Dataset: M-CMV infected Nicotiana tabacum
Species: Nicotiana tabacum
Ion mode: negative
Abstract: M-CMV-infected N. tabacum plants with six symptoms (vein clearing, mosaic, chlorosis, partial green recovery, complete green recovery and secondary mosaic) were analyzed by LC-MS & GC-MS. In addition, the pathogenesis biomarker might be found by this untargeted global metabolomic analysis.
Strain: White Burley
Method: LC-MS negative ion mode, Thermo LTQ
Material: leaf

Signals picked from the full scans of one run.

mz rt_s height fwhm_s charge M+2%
529.1 191 1.0e3 4 - -
525.0 191 1.0e3 3 - -
495.4 191 9.8e2 2 - -
302.0 191 9.6e2 3 - -
291.1 191 9.2e2 2 - -
515.3 191 7.9e2 5 1 -
557.0 191 7.9e2 5 - -
336.3 191 7.8e2 3 - -
777.9 191 3.6e3 2 1 -
327.1 191 2.1e3 3 - -
716.4 191 1.8e3 4 - -
307.1 191 1.2e3 4 - -
316.1 191 1.1e3 5 - -
673.4 191 9.9e2 3 - -
356.3 191 9.2e2 4 - -
524.6 191 8.0e2 3 - -
600.5 191 7.8e2 4 - -
388.7 192 1.2e3 3 - -
543.2 192 1.1e3 5 - -
672.6 192 9.1e2 6 - -
725.4 192 7.9e2 4 1 -
670.0 192 7.8e2 2 1 -
389.2 192 4.0e3 3 1 -
407.3 192 2.1e3 2 - -
457.1 192 2.0e3 1 1 -
456.4 192 7.9e2 8 - -
226.1 193 2.5e3 2 - -
443.2 193 1.2e3 3 - -
319.8 193 8.8e2 5 - -
533.5 193 8.7e2 4 - -
465.2 193 7.5e2 6 - -
805.1 193 7.0e2 7 - -
451.3 194 2.7e3 2 1 -
399.0 194 2.1e3 2 - -
313.0 194 1.7e3 2 - -
421.0 194 1.2e3 5 - -
405.2 194 1.1e3 3 - -
391.3 194 9.4e2 14 - -
400.3 194 7.9e2 6 - -
444.2 194 3.4e3 3 - -
250.5 194 2.3e3 7 - -
275.2 194 1.7e3 1 - -
467.3 194 1.5e3 2 1 -
684.4 194 1.2e3 3 1 -
477.4 194 1.0e3 2 - -
314.2 194 8.4e2 11 - -
423.2 194 7.8e2 8 - -
486.5 194 7.7e2 4 1 -
640.7 194 7.2e2 7 - -
598.1 195 2.3e3 6 1 -
571.2 195 1.1e3 7 - -
573.1 195 9.9e2 2 - -
311.3 195 9.2e2 6 - -
403.1 195 7.9e2 6 - -
657.3 195 1.4e3 3 - -
316.3 195 9.8e2 5 - -
693.3 195 9.6e2 5 - -
348.7 195 9.3e2 6 - -
694.3 195 9.3e2 5 - -
597.6 195 7.6e2 3 - -
315.3 196 2.2e3 2 - -
365.3 196 1.6e3 3 - -
523.3 196 1.5e3 2 - -
435.3 196 1.3e3 2 - -
686.7 196 8.7e2 4 - -
641.9 196 7.4e2 6 - -
480.6 196 1.2e3 6 - -
347.4 196 9.4e2 3 - -
579.5 196 8.7e2 2 - -
731.1 197 5.3e3 2 1 -
596.4 197 3.1e3 2 - -
373.1 197 1.9e3 2 1 -
585.3 197 7.8e2 2 - -
422.1 197 7.4e2 4 - -
481.2 197 5.4e3 2 1 -
385.4 197 9.9e2 6 - -
291.1 197 8.4e2 8 - -
730.4 198 1.2e3 4 - -
505.2 198 1.1e3 5 - -
458.4 198 1.0e3 5 - -
273.0 198 9.6e2 3 - -
278.7 198 9.2e2 8 - -
818.4 198 8.9e2 6 - -
220.3 198 8.7e2 7 - -
233.1 198 8.7e2 18 - -
820.8 198 7.1e2 3 - -
625.2 198 4.8e3 3 1 12
250.9 199 1.9e3 11 - -
475.4 199 1.6e3 3 - -
272.7 199 9.9e2 5 - -
483.4 199 9.1e2 7 1 -
390.3 199 8.1e2 3 - -
670.4 199 7.9e2 7 - -
398.8 199 7.3e2 5 - -
729.6 199 7.1e2 6 - -
518.7 199 9.5e2 3 - -
363.2 199 7.8e2 2 - -
264.2 199 7.3e2 11 - -
581.2 199 7.1e2 3 - -
681.0 200 1.9e3 2 - -
317.1 200 1.2e3 4 - -
805.4 200 1.2e3 3 - -
680.3 200 8.0e2 4 - -
429.1 200 3.2e3 2 1 -
837.4 200 2.8e3 2 1 -
381.2 200 2.5e3 4 1 -
208.1 200 2.1e3 2 - -
111.1 200 2.0e3 11 - -
330.3 200 1.6e3 2 - -
470.3 200 1.0e3 4 - -
266.4 200 9.5e2 3 - -
350.6 200 7.7e2 5 - -
698.5 200 7.6e2 4 - -
803.1 201 3.0e3 1 - -
323.2 201 1.2e3 3 - -
212.1 201 9.6e2 22 - -
600.2 201 7.1e2 9 - -
481.2 201 5.3e3 2 - -
415.3 201 2.5e3 2 1 -
806.5 201 1.5e3 5 - -
276.2 201 1.3e3 2 - -
717.3 201 1.2e3 3 - -
818.2 201 7.5e2 6 - -
821.3 201 4.6e3 2 1 -
236.3 201 1.7e3 3 - -
604.7 201 1.3e3 5 - -
441.5 201 1.1e3 3 - -
712.6 201 9.4e2 3 - -
465.4 201 8.0e2 8 - -
580.4 202 1.3e3 3 1 -
322.3 202 1.3e3 2 - -
280.6 202 1.0e3 8 - -
258.4 202 9.5e2 7 - -
598.1 202 9.1e2 3 - -
331.1 202 8.1e2 4 - -
521.0 202 3.7e3 1 - -
249.2 202 3.1e3 2 - -
272.4 202 1.1e3 7 - -
528.7 202 7.0e2 10 - -
208.2 203 6.1e3 2 - -
341.3 203 2.1e3 3 - -
385.2 203 1.5e3 1 - -
267.0 203 1.4e3 15 - -
520.4 203 1.3e3 3 - -
480.1 203 1.0e3 5 - -
743.3 203 1.0e3 2 - -
559.4 203 1.3e3 2 - -
399.3 203 1.0e3 5 - -
507.3 203 8.3e2 3 - -
500.5 203 8.2e2 5 - -
534.6 203 7.8e2 4 - -
292.4 203 7.0e2 12 - -
222.9 204 4.1e3 4 - -
285.2 204 1.1e3 10 - -
685.3 204 8.2e2 4 - -
265.1 204 7.9e2 8 - -
440.5 204 7.4e2 13 - -
382.9 204 7.2e2 4 - -
431.1 204 6.1e3 2 1 9
96.3 204 4.2e3 3 - -
447.3 204 1.8e3 2 1 -
381.2 204 1.5e3 2 - -
439.4 204 1.4e3 4 - -
456.4 204 8.8e2 12 - -
424.3 204 7.3e2 5 - -
254.6 205 3.8e3 6 - -
284.3 205 2.2e3 45 - -
479.2 205 1.3e3 10 - -
391.3 205 1.0e3 5 - -
392.4 205 9.3e2 6 - -
325.0 205 7.5e2 7 - -
240.1 205 1.1e3 2 - -
817.9 205 9.4e2 3 - -
204.1 205 7.9e2 15 - -
282.5 206 2.4e3 7 - -
86.1 206 2.3e3 37 - -
478.3 206 9.9e2 5 - -
368.2 206 8.2e2 5 - -
819.4 206 1.9e3 2 - -
220.3 206 1.5e3 8 - -
641.3 206 1.2e3 12 - -
635.1 206 9.6e2 2 - -
140.1 206 8.9e2 16 - -
349.3 206 8.5e2 3 - -
428.4 206 8.5e2 6 - -
474.5 206 7.2e2 5 - -
569.3 207 2.0e3 3 1 -
312.6 207 8.4e2 6 - -
488.5 207 8.0e2 9 - -
243.1 207 3.8e3 3 - -
263.2 207 2.2e3 2 - -
390.9 207 1.1e3 4 - -
342.3 207 8.7e2 7 - -
457.4 207 8.1e2 8 - -
715.3 207 7.9e2 3 - -
818.5 207 7.8e2 6 - -
619.2 207 7.3e2 4 - -
339.0 207 7.1e2 4 - -
533.0 207 7.1e2 7 - -
245.0 208 4.1e3 2 - -
